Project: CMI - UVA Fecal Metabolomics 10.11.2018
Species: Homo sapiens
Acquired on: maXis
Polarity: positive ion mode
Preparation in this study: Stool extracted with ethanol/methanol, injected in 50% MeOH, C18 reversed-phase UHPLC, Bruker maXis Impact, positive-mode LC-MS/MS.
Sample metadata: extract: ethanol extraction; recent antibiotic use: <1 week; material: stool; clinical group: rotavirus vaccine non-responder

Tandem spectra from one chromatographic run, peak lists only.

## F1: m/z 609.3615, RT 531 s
<pre>
117.091 : 38
232.118 : 30
235.182 : 39
237.182 : 30
265.074 : 33
293.162 : 35
347.336 : 34
398.151 : 30
532.660 : 32
609.363 : 999
</pre>

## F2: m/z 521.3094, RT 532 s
<pre>
133.084 : 60
167.057 : 51
171.118 : 62
190.903 : 79
207.108 : 67
344.975 : 49
367.159 : 49
415.032 : 57
519.435 : 64
521.311 : 999
</pre>

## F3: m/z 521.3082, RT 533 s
<pre>
132.096 : 76
137.100 : 76
175.125 : 68
207.031 : 163
225.042 : 113
258.844 : 66
300.064 : 71
337.094 : 86
416.041 : 68
521.306 : 999
</pre>

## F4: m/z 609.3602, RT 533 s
<pre>
107.085 : 37
214.121 : 36
267.115 : 41
287.111 : 62
315.184 : 43
329.912 : 44
452.245 : 37
590.532 : 64
590.578 : 49
609.362 : 999
</pre>

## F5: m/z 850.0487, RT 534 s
<pre>
227.928 : 74
299.928 : 53
339.940 : 44
543.956 : 73
675.983 : 97
807.998 : 999
809.005 : 144
845.595 : 44
846.085 : 83
850.051 : 92
</pre>

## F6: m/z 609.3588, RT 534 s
<pre>
139.043 : 40
279.238 : 46
311.301 : 43
359.177 : 47
368.175 : 39
369.193 : 44
388.739 : 40
515.221 : 39
590.587 : 78
609.360 : 999
</pre>

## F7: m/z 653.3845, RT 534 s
<pre>
120.092 : 61
137.104 : 64
213.035 : 89
264.267 : 142
286.266 : 62
337.102 : 240
355.263 : 73
355.952 : 75
607.426 : 66
653.385 : 999
</pre>

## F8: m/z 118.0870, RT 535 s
<pre>
76.934 : 205
79.003 : 78
94.946 : 170
98.963 : 119
100.075 : 66
100.958 : 59
104.939 : 37
118.088 : 999
</pre>

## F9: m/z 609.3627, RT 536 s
<pre>
132.108 : 59
133.975 : 59
139.075 : 68
175.146 : 62
232.211 : 69
241.100 : 80
246.076 : 64
359.164 : 65
370.275 : 65
609.361 : 999
</pre>

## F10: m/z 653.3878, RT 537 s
<pre>
95.048 : 70
97.067 : 95
191.000 : 85
195.153 : 63
227.021 : 63
227.091 : 77
337.104 : 313
429.117 : 70
651.703 : 64
653.388 : 999
</pre>

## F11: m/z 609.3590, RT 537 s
<pre>
121.102 : 101
137.059 : 58
142.996 : 61
154.019 : 67
246.846 : 61
271.166 : 63
279.184 : 68
375.172 : 52
607.347 : 91
609.365 : 999
</pre>

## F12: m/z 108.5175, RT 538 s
<pre>
79.004 : 440
88.002 : 532
97.015 : 632
106.015 : 999
</pre>

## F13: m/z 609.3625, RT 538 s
<pre>
86.093 : 41
246.104 : 39
271.114 : 56
275.121 : 39
295.153 : 37
301.205 : 42
359.119 : 40
451.153 : 40
591.584 : 49
609.362 : 999
</pre>

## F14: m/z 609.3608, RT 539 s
<pre>
91.059 : 39
111.039 : 37
111.118 : 65
123.052 : 37
158.978 : 37
184.997 : 42
267.044 : 37
299.165 : 44
539.670 : 43
609.362 : 999
</pre>

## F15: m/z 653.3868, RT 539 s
<pre>
117.091 : 82
135.122 : 80
172.998 : 65
204.143 : 67
261.018 : 59
264.269 : 58
337.104 : 367
338.106 : 137
395.269 : 58
653.387 : 999
</pre>

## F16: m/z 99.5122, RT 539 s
<pre>
80.972 : 68
83.997 : 68
88.003 : 461
97.009 : 999
98.008 : 265
</pre>

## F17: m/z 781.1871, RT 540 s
<pre>
87.045 : 346
108.085 : 341
117.091 : 600
137.107 : 341
175.136 : 351
267.001 : 330
285.014 : 476
299.059 : 423
693.996 : 769
781.186 : 999
</pre>

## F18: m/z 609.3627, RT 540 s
<pre>
80.948 : 67
83.088 : 55
157.066 : 46
177.089 : 55
207.131 : 49
257.145 : 46
311.294 : 56
349.134 : 60
355.079 : 44
609.362 : 999
</pre>

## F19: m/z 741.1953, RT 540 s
<pre>
149.047 : 316
167.055 : 479
225.044 : 384
239.097 : 331
281.052 : 296
299.063 : 999
300.064 : 312
359.029 : 470
415.034 : 299
429.085 : 315
</pre>

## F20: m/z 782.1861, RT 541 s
<pre>
87.043 : 163
99.080 : 243
101.096 : 159
108.084 : 383
115.073 : 156
117.091 : 999
175.136 : 316
233.178 : 194
291.224 : 114
782.180 : 230
</pre>

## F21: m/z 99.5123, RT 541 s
<pre>
88.004 : 388
89.001 : 180
91.038 : 62
97.010 : 999
97.096 : 74
98.007 : 154
</pre>

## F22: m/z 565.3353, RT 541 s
<pre>
95.083 : 103
236.238 : 159
263.240 : 98
264.271 : 531
265.276 : 84
282.279 : 311
310.321 : 178
327.335 : 81
548.543 : 86
565.338 : 999
</pre>

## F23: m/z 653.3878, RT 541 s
<pre>
117.962 : 62
337.103 : 413
338.110 : 170
341.172 : 69
383.178 : 75
383.403 : 61
541.257 : 49
634.641 : 83
651.322 : 57
653.386 : 999
</pre>

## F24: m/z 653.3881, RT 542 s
<pre>
81.068 : 121
287.155 : 91
307.267 : 103
311.145 : 91
337.109 : 357
338.097 : 101
339.106 : 131
367.169 : 83
403.183 : 97
653.390 : 999
</pre>

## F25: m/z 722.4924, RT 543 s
<pre>
327.075 : 595
383.140 : 391
439.209 : 824
440.208 : 262
495.264 : 999
496.267 : 449
607.388 : 779
663.452 : 975
664.453 : 447
685.436 : 307
</pre>

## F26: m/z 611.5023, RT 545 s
<pre>
117.091 : 37
145.086 : 40
173.024 : 39
222.230 : 37
287.100 : 36
331.254 : 37
486.511 : 37
609.361 : 999
609.480 : 37
611.498 : 761
</pre>

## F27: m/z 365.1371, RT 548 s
<pre>
91.055 : 98
123.116 : 67
144.004 : 81
155.015 : 128
170.983 : 67
188.985 : 79
287.279 : 84
294.897 : 72
363.169 : 82
365.140 : 999
</pre>

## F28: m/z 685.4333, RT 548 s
<pre>
101.098 : 118
115.077 : 174
117.093 : 494
166.133 : 101
175.132 : 200
215.133 : 90
298.282 : 146
368.272 : 110
665.626 : 104
685.431 : 999
</pre>

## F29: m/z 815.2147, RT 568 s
<pre>
149.044 : 144
225.048 : 178
239.095 : 283
264.268 : 260
266.999 : 190
281.050 : 183
299.061 : 539
355.071 : 999
356.072 : 206
359.031 : 152
</pre>

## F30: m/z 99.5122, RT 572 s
<pre>
78.998 : 80
88.005 : 260
97.010 : 999
98.007 : 267
</pre>

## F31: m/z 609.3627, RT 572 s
<pre>
87.043 : 43
107.084 : 49
186.122 : 39
265.259 : 58
271.118 : 34
283.266 : 61
310.311 : 40
311.296 : 114
329.241 : 53
609.362 : 999
</pre>

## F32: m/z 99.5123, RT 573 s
<pre>
78.995 : 199
82.066 : 136
87.874 : 82
87.959 : 87
88.004 : 859
88.055 : 68
96.965 : 271
97.010 : 999
</pre>

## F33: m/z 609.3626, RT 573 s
<pre>
97.101 : 45
108.086 : 51
111.042 : 60
111.123 : 42
233.176 : 50
247.253 : 53
271.156 : 65
283.270 : 46
311.294 : 103
609.360 : 999
</pre>

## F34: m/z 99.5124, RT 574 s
<pre>
76.931 : 127
79.000 : 112
84.946 : 121
88.004 : 540
92.946 : 99
97.011 : 999
98.010 : 199
</pre>

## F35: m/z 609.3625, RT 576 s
<pre>
87.046 : 77
108.086 : 70
117.093 : 156
265.248 : 63
278.285 : 57
279.286 : 49
310.313 : 48
389.259 : 47
606.443 : 47
609.361 : 999
</pre>

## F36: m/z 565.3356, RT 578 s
<pre>
216.061 : 56
281.296 : 76
282.282 : 223
299.311 : 111
309.331 : 101
310.312 : 241
311.319 : 85
327.345 : 108
550.556 : 58
565.337 : 999
</pre>

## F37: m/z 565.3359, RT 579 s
<pre>
282.281 : 372
299.305 : 76
309.327 : 71
310.309 : 277
311.316 : 91
312.313 : 59
519.322 : 52
550.570 : 82
563.264 : 54
565.339 : 999
</pre>

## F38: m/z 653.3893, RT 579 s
<pre>
115.077 : 43
139.114 : 50
155.029 : 51
227.089 : 82
243.886 : 46
337.061 : 64
337.113 : 148
368.389 : 52
651.524 : 46
653.387 : 999
</pre>

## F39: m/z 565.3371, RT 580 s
<pre>
227.089 : 75
247.243 : 60
265.256 : 65
281.295 : 142
282.281 : 296
283.279 : 83
299.306 : 162
310.312 : 308
311.316 : 126
565.335 : 999
</pre>

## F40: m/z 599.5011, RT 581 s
<pre>
238.255 : 157
256.265 : 158
257.265 : 85
274.274 : 102
340.360 : 121
578.589 : 551
579.588 : 270
596.607 : 134
597.603 : 130
599.505 : 999
</pre>

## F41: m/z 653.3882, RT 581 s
<pre>
135.090 : 32
155.034 : 75
227.093 : 35
264.269 : 39
271.162 : 33
283.264 : 49
337.106 : 213
462.968 : 34
581.297 : 38
653.389 : 999
</pre>

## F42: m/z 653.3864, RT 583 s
<pre>
183.102 : 39
283.067 : 39
325.890 : 47
337.106 : 134
352.292 : 40
547.432 : 38
578.303 : 36
651.326 : 62
651.730 : 42
653.385 : 999
</pre>

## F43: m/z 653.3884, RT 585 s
<pre>
113.097 : 41
213.195 : 43
238.015 : 50
264.269 : 45
331.136 : 71
337.105 : 164
357.193 : 55
395.338 : 38
413.207 : 38
653.389 : 999
</pre>

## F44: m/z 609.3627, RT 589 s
<pre>
109.100 : 47
236.237 : 253
237.247 : 63
250.252 : 57
264.269 : 79
267.005 : 44
572.584 : 42
590.591 : 126
591.593 : 130
609.364 : 999
</pre>

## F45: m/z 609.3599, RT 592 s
<pre>
155.029 : 65
236.239 : 720
250.255 : 236
254.248 : 125
264.269 : 166
265.271 : 101
572.570 : 121
590.585 : 263
591.590 : 121
609.359 : 999
</pre>

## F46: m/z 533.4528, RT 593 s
<pre>
185.120 : 72
214.889 : 103
282.281 : 353
299.306 : 135
333.283 : 162
343.176 : 87
466.987 : 72
475.286 : 78
531.347 : 79
533.456 : 999
</pre>

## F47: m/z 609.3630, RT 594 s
<pre>
224.240 : 128
236.239 : 999
237.240 : 129
250.255 : 298
254.250 : 122
264.268 : 208
573.581 : 86
590.593 : 264
591.588 : 146
609.361 : 776
</pre>

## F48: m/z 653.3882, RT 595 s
<pre>
85.103 : 28
177.109 : 33
227.090 : 61
264.266 : 34
277.151 : 31
282.280 : 32
337.110 : 151
479.917 : 34
650.453 : 39
653.387 : 999
</pre>

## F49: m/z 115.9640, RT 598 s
<pre>
92.946 : 107
115.965 : 999
</pre>

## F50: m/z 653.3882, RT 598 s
<pre>
80.946 : 53
115.078 : 61
255.120 : 41
264.272 : 43
334.098 : 36
337.106 : 218
338.108 : 50
365.136 : 42
651.690 : 69
653.387 : 999
</pre>

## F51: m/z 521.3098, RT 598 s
<pre>
83.088 : 71
168.060 : 110
196.078 : 78
223.066 : 85
225.041 : 134
297.131 : 134
299.065 : 81
330.835 : 93
377.137 : 81
521.312 : 999
</pre>

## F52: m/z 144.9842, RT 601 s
<pre>
103.957 : 131
105.956 : 36
121.968 : 999
123.966 : 147
131.963 : 166
133.960 : 22
144.985 : 230
</pre>

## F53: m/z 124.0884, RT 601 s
<pre>
82.070 : 27
83.065 : 39
84.049 : 14
84.065 : 19
85.049 : 13
102.043 : 11
108.069 : 11
115.964 : 10
116.992 : 13
124.088 : 999
</pre>
